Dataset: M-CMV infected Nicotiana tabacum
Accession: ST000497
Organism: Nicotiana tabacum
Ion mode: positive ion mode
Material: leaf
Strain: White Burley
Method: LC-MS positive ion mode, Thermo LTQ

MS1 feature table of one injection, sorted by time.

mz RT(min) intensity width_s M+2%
332.7 0.54 2.0e4 4 -
375.6 0.54 2.0e4 4 -
543.8 0.54 2.0e4 3 -
691.3 0.54 1.9e4 4 -
811.4 0.54 1.7e4 4 -
399.1 0.54 1.6e4 5 -
794.3 0.54 1.5e4 4 -
292.2 0.54 1.5e4 4 -
683.7 0.54 1.5e4 4 -
398.3 0.54 1.5e4 3 -
240.8 0.54 1.3e4 2 -
336.1 0.54 1.3e4 3 -
535.5 0.54 1.3e4 3 -
902.4 0.54 1.2e4 3 -
134.1 0.54 6.6e4 4 -
364.3 0.54 5.3e4 2 -
212.1 0.54 4.5e4 6 -
546.3 0.54 4.4e4 4 -
232.2 0.54 4.2e4 2 -
570.7 0.54 3.8e4 4 -
660.5 0.54 3.7e4 3 -
488.1 0.54 3.6e4 4 -
610.2 0.54 3.4e4 5 -
677.5 0.54 3.4e4 3 -
616.2 0.54 3.4e4 4 -
377.6 0.54 3.3e4 5 -
475.8 0.54 3.2e4 5 -
781.5 0.54 3.1e4 4 -
783.7 0.54 2.9e4 3 -
414.3 0.54 2.9e4 5 -
789.9 0.54 2.9e4 2 -
766.7 0.54 2.9e4 4 -
447.6 0.54 2.9e4 5 -
354.5 0.54 2.8e4 3 -
523.3 0.54 2.8e4 6 -
392.9 0.54 2.8e4 5 -
189.9 0.54 2.7e4 5 -
548.9 0.54 2.7e4 2 -
591.1 0.54 2.5e4 5 -
525.7 0.54 2.5e4 2 -
446.1 0.54 2.4e4 5 -
608.2 0.54 2.3e4 3 -
734.7 0.54 2.3e4 8 -
653.7 0.54 2.2e4 2 -
389.7 0.54 2.2e4 5 -
814.3 0.54 2.2e4 4 -
425.1 0.54 2.1e4 5 -
780.5 0.54 2.1e4 3 -
480.0 0.54 2.1e4 4 -
477.3 0.54 2.0e4 5 -
205.9 0.54 1.9e4 3 -
681.0 0.54 1.5e4 5 -
593.6 0.54 1.4e4 5 -
599.4 0.54 1.4e4 3 -
761.1 0.54 1.2e4 5 -
347.4 0.55 4.2e4 4 -
445.1 0.55 3.9e4 5 -
501.9 0.55 3.6e4 3 -
392.2 0.55 3.4e4 4 -
211.6 0.55 3.3e4 2 -
581.8 0.55 3.1e4 5 -
684.7 0.55 3.0e4 4 -
400.3 0.55 2.9e4 3 -
829.4 0.55 2.5e4 3 -
544.5 0.55 2.3e4 4 -
192.1 0.55 2.3e4 6 -
796.0 0.55 2.3e4 4 -
644.2 0.55 2.3e4 4 -
924.0 0.55 2.1e4 2 -
396.6 0.55 2.0e4 3 -
564.8 0.55 2.0e4 7 -
867.1 0.55 2.0e4 2 -
730.8 0.55 2.0e4 7 -
732.9 0.55 1.9e4 8 -
562.2 0.55 1.9e4 5 -
639.2 0.55 1.8e4 5 -
821.9 0.55 1.5e4 3 -
812.9 0.55 1.3e4 2 -
198.8 0.56 6.0e4 3 -
572.9 0.56 5.7e4 4 -
416.6 0.56 5.5e4 4 -
474.9 0.56 5.4e4 3 -
203.2 0.56 4.7e4 5 -
460.4 0.56 4.2e4 3 -
193.1 0.56 3.9e4 6 -
532.7 0.56 3.6e4 3 -
655.7 0.56 3.4e4 4 -
584.6 0.56 3.3e4 5 -
254.0 0.56 3.3e4 2 -
646.0 0.56 3.3e4 3 -
565.6 0.56 3.2e4 3 -
255.0 0.56 3.2e4 5 -
268.1 0.56 3.1e4 3 -
832.9 0.56 2.9e4 4 -
559.2 0.56 2.9e4 6 -
803.1 0.56 2.8e4 3 -
174.0 0.56 2.7e4 6 -
438.3 0.56 2.7e4 4 -
822.9 0.56 2.7e4 3 -
142.0 0.56 2.6e4 3 -
689.1 0.56 2.5e4 6 -
678.9 0.56 2.4e4 3 -
640.3 0.56 2.3e4 3 -
745.6 0.56 2.2e4 4 -
360.7 0.56 2.2e4 3 -
724.5 0.56 2.1e4 4 -
888.7 0.56 2.1e4 3 -
666.0 0.56 2.0e4 5 -
861.3 0.56 2.0e4 3 -
439.5 0.56 1.9e4 4 -
215.0 0.56 1.6e4 8 -
388.1 0.56 1.6e4 4 -
330.6 0.56 1.5e4 5 -
879.8 0.56 1.5e4 3 -
289.0 0.56 1.2e4 6 -
192.9 0.57 6.9e4 5 -
216.9 0.57 6.7e4 5 -
348.0 0.57 6.5e4 6 -
489.2 0.57 5.4e4 4 -
231.0 0.57 4.7e4 3 -
346.7 0.57 4.6e4 6 -
363.8 0.57 4.6e4 3 -
474.0 0.57 4.5e4 4 -
503.0 0.57 4.5e4 2 -
666.8 0.57 4.5e4 2 -
176.0 0.57 4.2e4 4 -
349.9 0.57 4.2e4 3 -
160.0 0.57 4.2e4 6 -
451.5 0.57 4.2e4 4 -
612.0 0.57 4.0e4 3 -
560.3 0.57 3.4e4 4 -
260.9 0.57 3.4e4 4 -
758.3 0.57 3.3e4 3 -
175.0 0.57 3.3e4 4 -
547.3 0.57 3.3e4 5 -
482.7 0.57 3.3e4 6 -
776.6 0.57 3.3e4 4 -
490.3 0.57 3.2e4 5 -
419.9 0.57 3.2e4 3 -
267.0 0.57 3.2e4 3 -
557.1 0.57 3.1e4 4 -
266.0 0.57 3.1e4 4 -
401.8 0.57 3.1e4 1 -
674.4 0.57 3.1e4 3 -
729.2 0.57 3.0e4 5 -
378.4 0.57 3.0e4 4 -
661.8 0.57 2.7e4 3 -
305.0 0.57 2.7e4 4 -
496.0 0.57 2.6e4 4 -
533.5 0.57 2.5e4 4 -
394.2 0.57 2.4e4 3 -
711.9 0.57 2.3e4 8 -
469.2 0.57 2.3e4 6 -
481.5 0.57 2.2e4 3 -
553.2 0.57 2.2e4 3 -
836.8 0.57 2.1e4 2 -
256.2 0.57 2.1e4 4 -
804.6 0.57 2.1e4 5 -
683.0 0.57 2.0e4 7 -
604.4 0.57 2.0e4 6 -
710.2 0.57 1.9e4 3 -
920.3 0.57 1.9e4 2 -
282.2 0.57 1.8e4 7 -
509.9 0.57 1.8e4 3 -
493.1 0.57 1.8e4 5 -
478.9 0.57 1.7e4 3 -
819.9 0.57 1.7e4 7 -
499.9 0.57 1.6e4 4 -
273.1 0.57 1.5e4 3 -
274.1 0.57 1.5e4 3 -
319.0 0.57 1.3e4 3 -
999.6 0.57 1.3e4 6 -
623.4 0.57 1.2e4 2 -
348.6 0.57 6.8e4 6 -
264.8 0.57 6.5e4 4 -
364.6 0.57 5.1e4 3 -
574.1 0.57 4.8e4 4 -
459.7 0.57 4.7e4 6 -
155.0 0.57 4.3e4 6 -
575.0 0.57 4.2e4 4 -
735.5 0.57 4.2e4 3 -
528.9 0.57 4.2e4 6 -
517.3 0.57 4.1e4 3 -
496.5 0.57 4.0e4 4 -
690.4 0.57 3.9e4 3 -
486.7 0.57 3.5e4 4 -
841.8 0.57 3.5e4 3 -
443.1 0.57 3.4e4 6 -
633.0 0.57 3.2e4 4 -
161.0 0.57 3.1e4 6 -
432.0 0.57 3.1e4 5 -
566.8 0.57 3.1e4 3 -
350.8 0.57 2.9e4 8 -
568.0 0.57 2.8e4 4 -
498.3 0.57 2.7e4 6 -
918.1 0.57 2.7e4 3 -
390.6 0.57 2.6e4 3 -
719.8 0.57 2.3e4 7 -
412.1 0.57 2.1e4 4 -
699.5 0.57 2.0e4 2 -
753.1 0.57 1.9e4 4 -
552.0 0.57 1.8e4 6 -
654.9 0.57 1.8e4 7 -
874.7 0.57 1.8e4 4 -
354.1 0.57 1.7e4 2 -
484.9 0.57 1.7e4 5 -
990.7 0.57 1.7e4 3 -
903.2 0.57 1.4e4 3 -
849.1 0.57 1.2e4 5 -
182.9 0.58 6.6e4 6 -
252.9 0.58 5.6e4 7 -
589.1 0.58 5.1e4 5 -
417.8 0.58 4.1e4 6 -
616.6 0.58 3.5e4 3 -
254.4 0.58 2.9e4 3 -
514.0 0.58 2.3e4 5 -
947.6 0.58 2.3e4 3 -
638.9 0.58 2.0e4 4 -
669.3 0.58 1.9e4 3 -
302.7 0.58 1.6e4 3 -
741.9 0.58 1.6e4 3 -
371.2 0.58 1.5e4 7 -
526.2 0.58 1.5e4 3 -
598.0 0.58 1.4e4 6 -
686.9 0.59 3.1e4 5 -
284.4 0.59 2.9e4 3 -
476.2 0.59 2.8e4 5 -
620.6 0.59 2.8e4 6 -
587.7 0.59 2.4e4 3 -
734.1 0.59 2.1e4 3 -
801.3 0.59 2.0e4 3 -
686.2 0.59 1.8e4 5 -
642.1 0.59 1.8e4 3 -
906.9 0.59 1.8e4 3 -
797.0 0.59 1.7e4 3 -
508.9 0.59 1.6e4 4 -
204.1 0.59 4.4e4 4 -
188.9 0.59 4.1e4 8 -
317.0 0.59 3.9e4 2 -
436.2 0.59 2.1e4 3 -
499.0 0.59 1.8e4 3 -
757.1 0.59 1.3e4 2 -
466.9 0.60 3.7e4 6 -
497.0 0.60 3.1e4 3 -
644.8 0.60 1.7e4 5 -
487.1 0.60 1.6e4 4 -
565.2 0.60 1.5e4 6 -
473.1 0.60 1.4e4 4 -
204.8 0.61 6.9e4 3 -
300.8 0.61 4.0e4 2 -
552.8 0.61 2.5e4 5 -
566.2 0.61 2.0e4 4 -
651.0 0.61 2.0e4 3 -
816.8 0.61 1.9e4 7 -
780.9 0.61 1.7e4 5 -
896.7 0.61 1.5e4 5 -
550.9 0.62 5.8e4 2 -
323.0 0.62 5.2e4 2 -
518.8 0.62 4.3e4 2 -
664.7 0.62 2.9e4 3 -
648.8 0.62 2.9e4 3 -
680.6 0.62 2.7e4 5 -
435.0 0.62 2.4e4 4 -
238.1 0.62 2.3e4 5 -
535.9 0.62 2.2e4 3 -
900.8 0.62 1.8e4 7 -
826.8 0.62 1.6e4 3 -
887.0 0.62 1.5e4 2 -
652.7 0.62 1.5e4 2 -
955.9 0.62 1.3e4 4 -
524.1 0.62 1.2e4 3 -
588.7 0.62 6.6e4 2 -
298.8 0.62 5.7e4 3 -
406.9 0.62 5.5e4 2 -
490.9 0.62 5.3e4 2 -
574.8 0.62 4.2e4 3 -
674.7 0.62 3.9e4 1 -
317.3 0.62 3.8e4 2 -
520.9 0.62 3.6e4 7 -
802.6 0.62 3.5e4 2 -
339.0 0.62 2.7e4 2 -
580.9 0.62 2.7e4 3 -
862.7 0.62 2.5e4 4 -
864.7 0.62 2.5e4 3 -
605.2 0.62 2.4e4 3 -
824.9 0.62 2.3e4 3 -
736.7 0.62 2.2e4 6 -
720.7 0.62 2.1e4 3 -
984.7 0.62 1.9e4 2 -
967.5 0.62 1.8e4 3 -
818.9 0.62 1.8e4 4 -
876.5 0.62 1.7e4 3 -
975.5 0.62 1.7e4 3 -
930.1 0.62 1.7e4 3 -
672.8 0.63 5.8e4 2 -
656.7 0.63 5.3e4 2 -
634.7 0.63 4.4e4 2 -
712.8 0.63 4.4e4 3 -
464.8 0.63 3.9e4 2 -
658.8 0.63 3.8e4 3 -
756.1 0.63 3.7e4 4 -
718.7 0.63 3.7e4 4 -
742.6 0.63 3.7e4 3 -
840.6 0.63 3.7e4 4 -
740.6 0.63 3.6e4 3 -
756.7 0.63 3.2e4 2 -
602.8 0.63 3.0e4 2 -
800.4 0.63 3.0e4 4 -
749.7 0.63 2.9e4 3 -
511.0 0.63 2.9e4 2 -
746.7 0.63 2.8e4 4 -
590.8 0.63 2.8e4 2 -
506.7 0.63 2.8e4 2 -
758.7 0.63 2.8e4 3 -
426.8 0.63 2.7e4 2 -
578.8 0.63 2.4e4 4 -
726.7 0.63 2.4e4 4 -
962.4 0.63 2.3e4 5 -
748.8 0.63 2.3e4 3 -
810.8 0.63 2.3e4 3 -
795.5 0.63 2.2e4 3 -
383.0 0.63 2.1e4 3 -
884.3 0.63 2.1e4 8 -
585.0 0.63 1.9e4 3 -
846.7 0.63 1.8e4 4 -
924.5 0.63 1.8e4 3 -
86.9 0.63 1.8e4 6 -
690.8 0.63 1.7e4 4 -
646.7 0.63 1.7e4 3 -
636.8 0.63 1.6e4 4 -
910.7 0.63 1.5e4 5 -
275.0 0.63 5.5e4 2 -
880.5 0.63 5.0e4 2 -
632.8 0.63 4.4e4 3 -
878.4 0.63 4.3e4 3 -
191.0 0.63 4.1e4 2 -
716.8 0.63 3.9e4 2 -
549.0 0.63 3.1e4 4 -
964.3 0.63 2.8e4 3 -
586.0 0.63 2.8e4 3 -
754.7 0.63 2.8e4 4 -
342.8 0.63 2.8e4 2 -
832.8 0.63 2.3e4 3 -
798.1 0.63 2.3e4 5 -
669.5 0.63 2.3e4 3 -
836.6 0.63 2.3e4 2 -
670.3 0.63 2.2e4 6 -
259.1 0.63 2.2e4 2 -
886.1 0.63 2.0e4 3 -
968.7 0.63 2.0e4 4 -
671.7 0.63 2.0e4 4 -
644.3 0.63 1.8e4 3 -
596.7 0.63 1.8e4 6 -
573.8 0.63 1.8e4 4 -
821.6 0.63 1.8e4 2 -
698.9 0.63 1.7e4 4 -
960.2 0.63 1.6e4 2 -
760.7 0.63 1.5e4 2 -
850.6 0.63 1.5e4 6 -
920.7 0.63 1.5e4 4 -
495.1 0.63 1.3e4 3 -
702.7 0.64 6.9e4 3 -
522.8 0.64 5.9e4 3 -
786.6 0.64 5.5e4 2 -
526.8 0.64 5.4e4 3 -
608.8 0.64 5.3e4 4 -
630.8 0.64 5.2e4 2 -
295.0 0.64 5.1e4 4 -
376.2 0.64 4.8e4 2 -
788.6 0.64 4.7e4 4 -
774.7 0.64 4.1e4 2 -
610.8 0.64 4.0e4 2 -
600.7 0.64 3.9e4 2 -
358.9 0.64 3.6e4 2 -
778.6 0.64 3.5e4 3 -
696.6 0.64 3.3e4 2 -
576.6 0.64 3.3e4 2 -
612.8 0.64 3.2e4 1 -
784.6 0.64 3.1e4 2 -
692.6 0.64 3.1e4 3 -
622.8 0.64 3.0e4 2 -
442.9 0.64 3.0e4 2 -
201.1 0.64 3.0e4 7 -
700.7 0.64 2.9e4 3 -
868.6 0.64 2.9e4 3 -
606.7 0.64 2.9e4 2 -
916.8 0.64 2.9e4 3 -
785.6 0.64 2.7e4 3 -
625.0 0.64 2.7e4 3 -
772.6 0.64 2.6e4 5 -
707.8 0.64 2.4e4 4 -
926.6 0.64 2.4e4 3 -
995.7 0.64 2.3e4 3 -
770.9 0.64 2.3e4 4 -
865.7 0.64 2.3e4 2 -
782.7 0.64 2.3e4 3 -
937.5 0.64 2.2e4 4 -
708.6 0.64 2.2e4 2 -
744.7 0.64 2.1e4 4 -
955.4 0.64 2.1e4 2 -
